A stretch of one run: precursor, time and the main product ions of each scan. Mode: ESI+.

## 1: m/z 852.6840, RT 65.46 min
m/z (Th)|relative abundance (%)
183.995|100
711.721|93
793.695|54
672.776|48
792.744|44
690.757|22
674.778|5
791.906|3
669.707|3
660.776|3

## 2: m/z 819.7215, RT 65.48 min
m/z (Th)|relative abundance (%)
183.995|100
184.976|29
801.754|14
634.632|11
185.969|9
678.732|5

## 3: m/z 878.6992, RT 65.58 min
m/z (Th)|relative abundance (%)
183.980|100
737.682|17
818.706|16
819.799|11
592.673|5

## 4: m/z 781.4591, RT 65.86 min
m/z (Th)|relative abundance (%)
407.403|100
389.381|46
764.259|31
339.983|19
656.685|7
657.665|5

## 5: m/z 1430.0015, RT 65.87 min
m/z (Th)|relative abundance (%)
1412.338|100
1411.470|82
852.549|68
601.557|50
1036.056|33
575.619|32
604.766|26
1353.147|26
851.629|24
1372.143|23
1176.427|21
1307.364|20
1327.702|20
1324.997|18
577.517|17
853.568|17
799.714|17
857.619|17
1061.954|16
826.730|15
592.608|15
883.602|15

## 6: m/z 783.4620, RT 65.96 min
m/z (Th)|relative abundance (%)
407.418|100
408.475|77
409.480|68
766.527|39
389.427|37
765.731|30
390.458|27
391.458|23
340.073|21
723.541|18
342.140|13
724.626|12
764.846|8
341.089|8
599.654|5
763.571|3

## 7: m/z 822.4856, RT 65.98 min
m/z (Th)|relative abundance (%)
184.018|100
763.661|87
779.777|8
462.398|6
639.663|5
804.906|5
698.773|4
184.858|3
617.685|3

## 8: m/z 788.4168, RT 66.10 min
m/z (Th)|relative abundance (%)
647.660|100
183.975|73
393.397|10
392.280|9
603.677|7
449.460|6
770.776|4
769.713|4
448.329|4

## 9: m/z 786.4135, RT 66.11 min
m/z (Th)|relative abundance (%)
184.074|100
395.352|27
339.290|17
786.416|9
367.322|4
313.274|3
392.293|3

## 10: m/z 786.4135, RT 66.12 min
m/z (Th)|relative abundance (%)
392.348|100
448.426|56
184.024|34
395.408|31
768.785|26
420.333|18
364.321|11
474.524|11
339.411|9
645.813|6
476.443|5
767.963|4

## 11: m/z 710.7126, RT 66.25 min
m/z (Th)|relative abundance (%)
411.387|100
652.785|99
521.519|98
439.458|84
493.538|80
692.730|65
693.676|62
549.662|58
465.553|57
467.413|19
655.699|18
565.666|17
675.733|17
453.549|16
564.648|14
523.637|12
586.747|12
665.464|12
507.441|11
661.532|9
612.640|9
674.724|9

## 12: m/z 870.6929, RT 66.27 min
m/z (Th)|relative abundance (%)
183.962|100
811.686|11
685.640|7
853.015|7
852.071|5
812.783|4
810.746|3
606.628|3

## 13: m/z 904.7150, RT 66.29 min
m/z (Th)|relative abundance (%)
183.977|100
763.771|75
887.088|33
845.689|28
844.703|21
592.592|15
885.946|12
869.863|11
551.584|10
887.918|9
822.807|7
721.787|7
861.772|5
578.645|5
577.718|4
846.872|4
888.659|3
309.378|3

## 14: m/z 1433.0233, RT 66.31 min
m/z (Th)|relative abundance (%)
1414.982|100
857.748|86
1393.376|82
852.876|45
1183.322|43
1273.798|35
576.706|32
1415.619|30
1371.408|28
1089.932|27
784.342|27
728.616|26
1381.526|22
1160.983|21
1176.819|21
1062.052|20
594.531|19
722.987|18
993.955|17
823.760|17
775.734|16
1397.377|15

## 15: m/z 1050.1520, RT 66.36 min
m/z (Th)|relative abundance (%)
525.580|100
524.576|49
526.583|48

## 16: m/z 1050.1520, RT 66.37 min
m/z (Th)|relative abundance (%)
525.701|100
524.768|61
526.641|43

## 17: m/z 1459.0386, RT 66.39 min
m/z (Th)|relative abundance (%)
857.516|100
858.562|45
1242.021|44
875.635|44
876.624|39
898.769|34
604.761|27
882.752|27
1256.401|27
880.276|27
773.531|25
601.687|25
883.494|23
877.587|20
855.770|20
1406.229|19
852.507|19
732.893|18
1354.369|17
1441.429|17
1337.634|17
579.753|16

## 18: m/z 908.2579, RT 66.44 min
m/z (Th)|relative abundance (%)
221.085|100
355.070|99
341.018|80
149.045|69
359.029|57
281.051|56
225.043|52
357.068|49
356.070|47
343.016|45
299.062|45
342.018|35
361.027|35
239.095|33
285.010|32
360.029|32
431.087|25
222.085|23
207.033|23
429.088|22
147.066|22
283.049|21

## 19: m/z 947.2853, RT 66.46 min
m/z (Th)|relative abundance (%)
929.874|100
930.838|74
888.567|67
866.696|57
931.712|46
830.020|30
603.538|28
889.790|27
293.209|19
863.806|19
887.492|18
911.965|16
525.518|16
601.646|16
856.427|15
792.055|15
738.618|15
854.570|14
611.616|14
917.599|14
690.565|14
939.853|13

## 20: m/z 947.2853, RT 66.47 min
m/z (Th)|relative abundance (%)
928.957|100
929.780|53
889.049|28
887.671|24
912.034|24
886.753|18
911.037|17
665.612|16
862.741|14
884.402|14
864.891|12
785.746|11
427.417|11
691.638|10
896.107|10
604.578|10
871.871|10
679.973|8
644.547|8
603.717|8
663.727|8
865.705|8

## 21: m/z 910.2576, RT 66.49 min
m/z (Th)|relative abundance (%)
431.139|100
432.137|47
357.113|46
430.129|44
429.170|35
433.143|35
355.114|29
356.126|21
893.092|18
343.043|18
358.158|16
283.039|12
359.108|11
341.025|11
342.075|10
505.333|10
891.946|7
268.987|7
281.058|7
344.081|6
267.014|6
824.864|4

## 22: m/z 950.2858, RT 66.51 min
m/z (Th)|relative abundance (%)
932.806|100
931.934|83
890.242|56
546.490|50
864.860|50
548.539|32
891.901|28
766.846|22
645.769|19
891.009|18
892.844|18
520.591|18
729.911|17
783.643|17
917.869|16
934.035|15
886.960|14
666.508|14
580.549|13
521.901|11
831.822|11
836.782|11

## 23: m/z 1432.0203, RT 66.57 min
m/z (Th)|relative abundance (%)
849.613|100
827.751|78
1413.235|67
857.640|66
905.895|62
1371.108|46
852.592|39
1054.264|35
851.743|35
769.692|35
915.091|32
575.429|32
881.704|30
982.015|30
893.797|29
1208.872|25
604.685|25
853.657|25
1401.612|25
882.590|25
1414.399|22
854.769|22

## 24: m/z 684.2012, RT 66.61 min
m/z (Th)|relative abundance (%)
341.018|100
359.029|71
355.070|68
221.085|45
429.089|38
149.045|28
225.043|28
281.051|20
285.010|16
400.985|16
239.095|13
299.062|12
207.032|9
266.999|9
147.066|8
475.003|7
223.064|6
418.995|4
167.056|4
295.104|3

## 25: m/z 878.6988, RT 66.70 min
m/z (Th)|relative abundance (%)
184.002|100
604.631|31
819.728|24
818.725|19
737.843|9
860.771|5
603.705|4
835.926|4
592.679|3
695.790|3

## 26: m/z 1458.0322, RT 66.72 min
m/z (Th)|relative abundance (%)
880.779|100
602.766|49
1440.576|48
605.688|48
851.583|39
1412.311|34
852.628|30
881.679|28
855.709|27
854.659|26
578.663|22
606.895|22
880.146|22
604.718|21
857.720|20
603.709|19
883.634|18
1285.254|17
822.314|17
835.591|16
1398.383|15
849.526|15

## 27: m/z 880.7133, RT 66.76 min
m/z (Th)|relative abundance (%)
183.994|100
739.711|81
821.765|20
862.874|11
820.808|6
184.983|5
863.839|5
798.815|5
862.225|4
592.607|3

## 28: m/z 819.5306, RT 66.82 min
m/z (Th)|relative abundance (%)
463.451|100
445.495|55
183.984|40
321.960|17
801.880|12
185.090|11
802.575|11
634.758|7
800.864|5

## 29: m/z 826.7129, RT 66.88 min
m/z (Th)|relative abundance (%)
184.073|100
551.504|29
553.446|10
767.585|5
441.322|4
111.044|4

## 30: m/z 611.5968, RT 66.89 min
m/z (Th)|relative abundance (%)
356.071|100
355.070|81
357.068|41
221.084|33
281.052|19
222.085|14
149.045|13
416.037|12
285.009|11
282.052|9
401.985|9
299.062|9
239.095|7
415.038|7
300.060|7
286.010|7
417.036|6
490.057|5
283.050|4
266.999|4
147.066|4
223.081|4

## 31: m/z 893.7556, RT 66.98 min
m/z (Th)|relative abundance (%)
184.073|100
524.576|15
185.077|10
146.982|7
710.620|5
688.641|4
125.000|4

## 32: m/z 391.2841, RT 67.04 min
m/z (Th)|relative abundance (%)
148.925|100
279.102|97
113.044|34
166.944|24
373.342|14
261.058|13
294.353|9

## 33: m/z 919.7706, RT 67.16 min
m/z (Th)|relative abundance (%)
184.073|100
185.076|12
550.588|6
146.982|6
125.001|6
832.601|5
639.138|5
673.309|4
736.641|4
601.528|4
339.312|4
187.888|4
638.997|4
906.617|4
320.733|4
146.158|4
868.552|3
818.729|3
127.077|3
264.273|3
454.878|3
332.772|3

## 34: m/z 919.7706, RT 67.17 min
m/z (Th)|relative abundance (%)
859.695|100
901.953|81
860.782|72
550.717|49
837.847|29
902.898|29
901.055|29
832.715|27
639.185|25
831.745|21
856.465|20
648.672|14
673.784|13
736.779|13
645.763|12
873.837|12
663.338|12
887.410|12
674.748|11
861.802|11
791.874|11
854.589|10

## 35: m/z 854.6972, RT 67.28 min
m/z (Th)|relative abundance (%)
183.962|100
795.706|15
713.784|8
837.768|6
579.595|5
836.903|5
578.607|4
794.598|4
655.711|4
811.764|3
504.411|3
581.456|3

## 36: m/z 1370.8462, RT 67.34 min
m/z (Th)|relative abundance (%)
1363.085|100
1353.464|55
1312.386|36
745.899|34
796.675|33
680.599|29
1232.512|27
669.691|26
715.236|24
1287.030|21
406.342|20
1179.213|20
1309.306|19
1311.388|18
991.950|17
981.704|17
1354.423|17
743.434|16
930.859|16
1017.840|16
1188.103|16
326.248|15

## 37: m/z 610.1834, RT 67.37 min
m/z (Th)|relative abundance (%)
355.070|100
221.085|30
285.010|21
281.051|19
299.062|14
400.985|14
149.045|13
266.999|11
415.037|10
239.095|10
418.995|5
147.066|4
344.977|4

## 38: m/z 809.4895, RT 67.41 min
m/z (Th)|relative abundance (%)
435.461|100
417.504|49
340.018|18
792.627|13
791.923|5

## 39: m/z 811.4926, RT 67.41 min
m/z (Th)|relative abundance (%)
435.504|100
437.503|94
419.498|57
794.679|39
418.482|24
793.914|19
751.773|13
342.075|13
340.099|11
752.777|9
341.100|9
792.940|7
751.050|3
767.789|3
628.648|3

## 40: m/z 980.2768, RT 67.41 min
m/z (Th)|relative abundance (%)
281.052|100
341.018|92
221.085|89
355.070|86
149.045|71
299.062|69
359.029|66
225.043|48
415.037|43
285.010|27
239.095|25
429.089|22
207.032|20
147.066|20
400.985|17
266.999|13
344.977|12
326.966|11
167.055|7
295.104|6
475.002|6
418.996|4

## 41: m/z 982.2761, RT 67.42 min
m/z (Th)|relative abundance (%)
221.085|100
281.052|99
149.045|98
355.071|83
341.018|82
299.062|71
359.029|60
225.043|56
343.015|45
239.096|45
342.019|39
357.068|38
283.049|37
282.051|37
361.026|35
415.036|34
222.084|33
285.010|33
147.066|31
356.072|31
300.063|27
360.029|25

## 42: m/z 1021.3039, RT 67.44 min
m/z (Th)|relative abundance (%)
1004.048|100
962.562|57
1005.133|53
986.081|34
884.582|31
924.726|26
613.742|24
826.639|23
561.747|20
986.977|18
625.776|18
574.567|18
749.694|17
712.558|17
766.511|17
432.367|17
935.057|16
657.581|15
658.776|15
937.698|14
462.549|14
976.028|14

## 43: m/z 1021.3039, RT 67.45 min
m/z (Th)|relative abundance (%)
1004.212|100
613.635|66
1003.149|65
962.808|52
961.938|35
934.128|35
839.745|34
612.627|32
961.118|30
985.532|27
659.700|26
876.951|25
960.327|25
585.674|23
658.777|19
496.913|19
936.690|18
660.838|16
310.382|16
730.826|14
925.943|14
766.797|14

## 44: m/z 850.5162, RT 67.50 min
m/z (Th)|relative abundance (%)
184.073|100
791.593|47
146.982|32
645.618|20
667.603|16
185.077|4

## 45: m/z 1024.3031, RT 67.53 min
m/z (Th)|relative abundance (%)
1007.067|100
1006.036|79
893.279|30
965.882|24
770.100|20
905.669|19
964.223|19
820.741|18
780.860|18
964.989|18
941.022|17
867.864|15
617.856|14
677.592|13
793.847|13
903.818|13
681.937|13
605.683|12
887.117|12
906.717|11
894.879|11
577.601|11

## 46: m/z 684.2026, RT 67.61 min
m/z (Th)|relative abundance (%)
341.018|100
359.029|68
355.070|54
221.084|43
429.089|28
149.045|26
225.043|25
285.010|19
281.051|18
400.985|14
299.062|12
239.095|12
266.999|10
207.033|9
147.066|8
223.064|6
475.003|5
418.995|5
167.056|3

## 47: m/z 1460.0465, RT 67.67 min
m/z (Th)|relative abundance (%)
885.636|100
611.869|53
859.536|50
873.795|42
853.611|37
852.841|33
1442.365|31
858.640|27
881.711|24
1441.542|23
1416.480|22
1190.737|22
897.670|21
1425.054|20
1212.300|19
861.453|17
1400.203|16
883.547|14
868.615|13
601.960|12
1202.169|11
1200.171|10

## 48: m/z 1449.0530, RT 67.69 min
m/z (Th)|relative abundance (%)
873.538|100
848.615|65
875.651|65
849.617|42
601.629|41
845.478|40
1430.611|32
847.685|32
871.523|31
876.571|31
874.457|29
599.630|29
827.468|27
1431.429|27
853.416|26
881.609|24
854.882|23
856.499|22
573.645|21
574.590|20
872.511|20
576.586|19

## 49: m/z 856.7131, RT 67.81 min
m/z (Th)|relative abundance (%)
183.990|100
715.808|8
838.819|5
184.862|3
537.600|3
592.605|3

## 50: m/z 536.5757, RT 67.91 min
m/z (Th)|relative abundance (%)
519.304|100
503.131|39
518.656|36
520.202|30
281.030|22
504.201|14

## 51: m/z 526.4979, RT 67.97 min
m/z (Th)|relative abundance (%)
526.498|100
507.570|1

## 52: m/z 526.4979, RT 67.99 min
m/z (Th)|relative abundance (%)
526.632|100
525.871|25

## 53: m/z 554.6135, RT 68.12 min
m/z (Th)|relative abundance (%)
554.615|100
297.335|42
296.332|32
535.602|23
536.605|6
298.338|5
301.330|5
300.327|4

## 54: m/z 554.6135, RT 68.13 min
m/z (Th)|relative abundance (%)
535.910|100
297.551|26
296.560|22

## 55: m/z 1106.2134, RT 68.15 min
m/z (Th)|relative abundance (%)
553.612|100
552.610|60
554.616|42
296.332|29
297.335|19
535.602|8
534.599|5
555.617|4
300.327|4
536.606|3
298.339|3

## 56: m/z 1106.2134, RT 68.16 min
m/z (Th)|relative abundance (%)
553.576|100
552.890|52
554.388|23

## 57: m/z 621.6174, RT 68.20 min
m/z (Th)|relative abundance (%)
365.291|100
347.356|83
309.284|54
603.595|47
297.266|44
239.165|42
155.054|40
211.158|39
197.126|39
225.156|39
183.089|38
169.057|30
141.024|28
253.214|27
592.684|24
604.555|19
593.726|18
113.027|18
602.633|18
281.214|17
127.040|17
151.038|11

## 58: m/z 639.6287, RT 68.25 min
m/z (Th)|relative abundance (%)
621.731|100
201.050|65
622.766|37
173.116|33
354.419|17
579.420|15
589.524|8
283.240|7
605.824|7
581.417|7
456.506|7
612.580|6
539.597|6
152.918|5
339.392|5
631.307|5
437.466|5
311.341|5
501.538|4
345.385|4
575.678|4
219.185|4

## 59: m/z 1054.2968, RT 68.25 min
m/z (Th)|relative abundance (%)
281.051|100
149.045|99
221.084|92
299.062|78
225.043|73
285.010|61
341.017|55
359.029|39
355.070|38
266.999|35
282.052|35
239.095|31
300.062|27
207.033|26
344.976|25
147.066|25
360.030|22
342.019|21
286.010|21
222.085|19
400.985|19
356.071|19

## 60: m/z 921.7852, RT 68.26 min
m/z (Th)|relative abundance (%)
552.608|100
184.073|30
370.404|6
146.982|4

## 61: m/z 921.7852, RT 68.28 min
m/z (Th)|relative abundance (%)
552.679|100
648.708|10
903.815|10
862.771|10
647.685|4
861.684|4
836.849|4
535.661|3
593.587|3

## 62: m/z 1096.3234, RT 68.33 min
m/z (Th)|relative abundance (%)
1079.120|100
1037.772|68
390.147|56
1035.212|46
1038.986|43
490.255|38
389.150|28
1023.438|26
633.339|22
1079.926|22
1005.357|21
1008.289|21
793.799|21
451.228|20
712.719|19
520.382|18
825.920|18
1025.257|17
1051.434|17
952.809|17
464.534|16
992.611|15

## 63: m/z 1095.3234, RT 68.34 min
m/z (Th)|relative abundance (%)
490.369|100
1035.649|77
1077.107|71
1078.067|40
1059.917|35
491.435|32
388.973|28
468.363|27
1034.067|24
552.814|23
928.778|23
772.586|21
981.175|20
900.354|20
1079.214|19
1008.211|18
512.411|17
1037.238|16
327.837|16
459.429|16
1010.917|15
800.861|15

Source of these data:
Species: Homo sapiens
Acquired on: LTQ Orbitrap Velos
Sample: material: Calu-3 2B4 cells; method: lipidomics, positive mode; treatment: MERS-CoV delta16 mutant infection; time: 0 hours
Dataset: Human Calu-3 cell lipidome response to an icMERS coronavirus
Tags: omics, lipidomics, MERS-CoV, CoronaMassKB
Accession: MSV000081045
